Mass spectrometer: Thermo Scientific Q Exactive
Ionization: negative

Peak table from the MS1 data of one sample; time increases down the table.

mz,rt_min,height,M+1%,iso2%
229.009,1.05,8.8e4,-,-
223.028,1.05,4.3e4,-,-
258.975,1.07,9.2e4,-,-
242.961,1.08,4.7e4,-,-
197.020,1.08,4.4e4,-,-
239.059,1.09,5.1e4,-,-
139.023,1.14,8.5e4,10,-
302.928,1.14,8.0e4,19,9
344.975,1.14,5.3e4,21,-
108.021,1.14,4.8e4,-,-
301.931,1.14,4.1e4,-,-
241.001,1.21,7.7e4,-,-
276.978,1.21,6.1e4,-,-
380.905,1.22,6.7e4,28,-
275.935,1.23,4.3e4,-,-
108.021,1.23,4.0e4,-,-
330.919,1.31,7.5e4,-,-
96.960,1.36,1.0e5,-,-
189.030,1.37,4.4e4,-,-
137.010,1.38,6.0e4,-,-
356.171,1.39,1.4e5,17,-
119.976,1.39,1.2e5,-,-
250.981,1.39,8.0e4,-,-
329.152,1.39,7.5e4,-,-
339.927,1.39,5.5e4,-,-
236.953,1.39,4.6e4,-,-
209.934,1.39,4.5e4,-,-
160.026,1.39,4.4e4,-,-
208.934,1.40,4.3e5,-,-
235.953,1.40,3.9e5,-,-
146.024,1.40,2.5e5,-,-
276.931,1.40,1.7e5,-,-
336.898,1.40,1.7e5,20,11
210.931,1.40,1.6e5,-,-
300.968,1.40,1.5e5,-,-
258.921,1.40,1.3e5,-,-
312.908,1.40,1.0e5,23,40
146.966,1.40,9.0e4,-,-
137.986,1.40,8.2e4,-,-
136.015,1.40,8.0e4,-,-
118.918,1.40,5.7e4,-,-
163.015,1.40,5.6e4,-,-
200.119,1.40,5.3e4,-,-
335.902,1.40,4.3e4,-,-
286.912,1.40,4.0e4,-,-
196.994,1.42,1.6e5,-,-
221.104,1.42,1.1e5,9,-
222.990,1.42,6.9e4,-,-
108.021,1.42,4.3e4,-,-
115.040,1.44,4.2e5,-,-
143.071,1.44,1.0e5,-,-
92.034,1.44,7.6e4,-,-
121.072,1.44,4.7e4,-,-
114.019,1.44,4.3e4,-,-
185.118,1.44,3.9e4,-,-
116.071,1.45,4.5e5,5,-
134.047,1.45,2.2e5,6,6
105.038,1.45,1.0e5,-,-
167.065,1.45,9.2e4,-,-
157.087,1.45,8.6e4,-,-
169.087,1.45,7.9e4,-,-
109.040,1.45,6.2e4,-,-
150.002,1.45,5.2e4,-,-
227.087,1.45,5.0e4,-,-
164.071,1.45,4.4e4,-,-
111.020,1.46,7.9e4,-,-
125.097,1.46,4.2e4,-,-
156.990,1.47,1.1e5,-,-
120.986,1.47,4.5e4,-,-
72.009,1.49,4.0e4,-,-
120.987,1.63,4.1e4,-,-
313.931,1.77,4.1e4,-,-
666.059,1.91,2.2e5,40,8
736.137,1.91,1.1e5,49,15
298.943,1.95,3.2e5,4,4
239.997,1.98,2.7e5,-,-
98.949,1.98,1.0e5,-,-
148.906,1.98,1.0e5,-,-
217.976,1.99,7.1e4,-,-
136.040,1.99,5.5e4,-,-
473.282,2.00,2.7e5,27,4
220.968,2.00,4.9e4,-,-
218.979,2.01,1.1e5,-,-
439.113,2.01,6.0e4,-,-
200.986,2.02,2.6e5,8,4
215.997,2.02,2.3e5,8,5
250.145,2.02,1.6e5,12,-
309.174,2.02,1.1e5,14,-
353.200,2.02,6.3e4,-,-
212.002,2.02,6.3e4,-,-
547.282,2.02,5.1e4,32,-
499.149,2.04,4.7e4,-,-
224.002,2.07,9.0e4,-,-
158.987,2.07,6.1e4,-,-
187.007,2.07,5.6e4,-,-
178.880,2.08,3.0e5,-,-
180.878,2.08,1.4e5,-,-
176.909,2.08,5.3e4,-,-
485.133,2.08,4.4e4,-,-
283.110,2.09,3.9e5,14,-
227.997,2.09,6.4e4,-,-
230.997,2.10,6.4e4,-,-
241.976,2.10,5.8e4,-,-
229.958,2.12,1.1e5,-,-
188.002,2.12,6.9e4,-,-
300.870,2.13,6.1e4,-,-
230.012,2.14,9.2e4,12,-
287.002,2.14,7.7e4,12,-
243.992,2.15,3.4e5,8,4
188.905,2.15,6.6e4,-,-
224.997,2.16,5.3e4,-,-
270.008,2.16,5.0e4,-,-
239.013,2.17,3.2e5,9,4
217.017,2.18,1.7e5,10,-
157.901,2.18,1.2e5,-,-
259.969,2.18,6.1e4,-,-
203.002,2.22,1.0e5,11,-
239.129,2.23,3.6e5,13,-
195.139,2.23,1.1e5,12,-
248.080,2.26,1.8e5,21,-
126.953,2.26,1.2e5,-,-
207.012,2.27,4.2e4,-,-
185.027,2.28,8.3e4,14,-
181.017,2.29,8.4e4,14,-
246.007,2.33,3.3e5,8,4
82.954,2.33,1.8e5,-,-
194.906,2.33,9.4e4,-,-
84.951,2.33,6.7e4,-,-
295.609,2.35,6.4e4,29,-
327.233,2.36,1.9e5,22,-
339.326,2.37,4.1e4,-,-
76.970,2.39,2.1e5,-,-
278.000,2.39,7.3e4,-,-
128.035,2.39,6.4e4,-,-
311.295,2.40,3.9e5,19,-
263.013,2.40,4.8e4,-,-
309.279,2.40,3.9e4,-,-
329.248,2.41,7.5e4,26,-
297.279,2.41,4.8e4,24,-
177.996,2.41,4.3e4,-,-
343.285,2.42,2.2e5,21,-
379.252,2.42,1.9e5,19,-
149.009,2.42,7.9e4,-,-
150.056,2.42,5.7e4,-,-
305.248,2.42,5.0e4,-,-
168.066,2.42,4.9e4,-,-
101.024,2.43,4.4e5,7,-
110.958,2.43,1.5e5,-,-
138.056,2.43,8.5e4,-,-
134.894,2.43,8.0e4,-,-
567.535,2.43,7.0e4,48,-
417.904,2.43,4.2e4,-,-
107.050,2.44,5.1e4,-,-
171.012,2.44,4.8e4,-,-
283.113,2.45,2.7e5,26,-
539.503,2.45,1.6e5,42,-
91.022,2.45,1.5e5,-,-
393.241,2.45,5.5e4,-,-
275.045,2.45,5.4e4,-,-
287.611,2.45,5.3e4,-,-
209.129,2.45,4.5e4,-,-
351.220,2.46,3.3e5,20,-
511.472,2.46,2.7e5,38,-
253.217,2.46,1.8e5,-,-
124.984,2.46,7.0e4,-,-
309.170,2.46,5.4e4,-,-
357.937,2.46,5.1e4,-,-
277.216,2.46,4.0e4,-,-
171.102,2.47,8.7e4,-,-
258.239,2.47,5.7e4,-,-
249.149,2.47,4.8e4,-,-
163.040,2.48,2.8e5,10,-
251.013,2.48,1.2e5,-,-
964.210,2.48,5.7e4,-,-
187.097,2.48,4.2e4,-,-
247.899,2.48,4.0e4,-,-
148.906,2.49,8.2e4,-,-
277.181,2.49,5.8e4,-,-
195.953,2.49,5.1e4,-,-
110.024,2.49,4.0e4,-,-
201.149,2.50,2.0e5,-,-
149.024,2.50,1.3e5,-,-
339.927,2.50,1.2e5,-,-
284.940,2.50,6.0e4,-,-
330.918,2.50,5.3e4,-,-
299.201,2.51,4.4e5,19,-
146.966,2.51,3.1e5,-,-
767.540,2.51,2.4e5,57,21
301.217,2.51,1.8e5,22,-
773.587,2.51,1.8e5,51,15
816.173,2.51,8.6e4,71,61
890.191,2.51,8.2e4,69,61
915.597,2.51,6.0e4,70,-
312.908,2.51,6.0e4,-,-
119.947,2.51,6.0e4,-,-
711.447,2.51,5.8e4,46,-
894.204,2.51,5.5e4,82,53
968.223,2.51,4.6e4,73,64
966.209,2.51,4.1e4,57,-
533.420,2.51,4.1e4,-,-
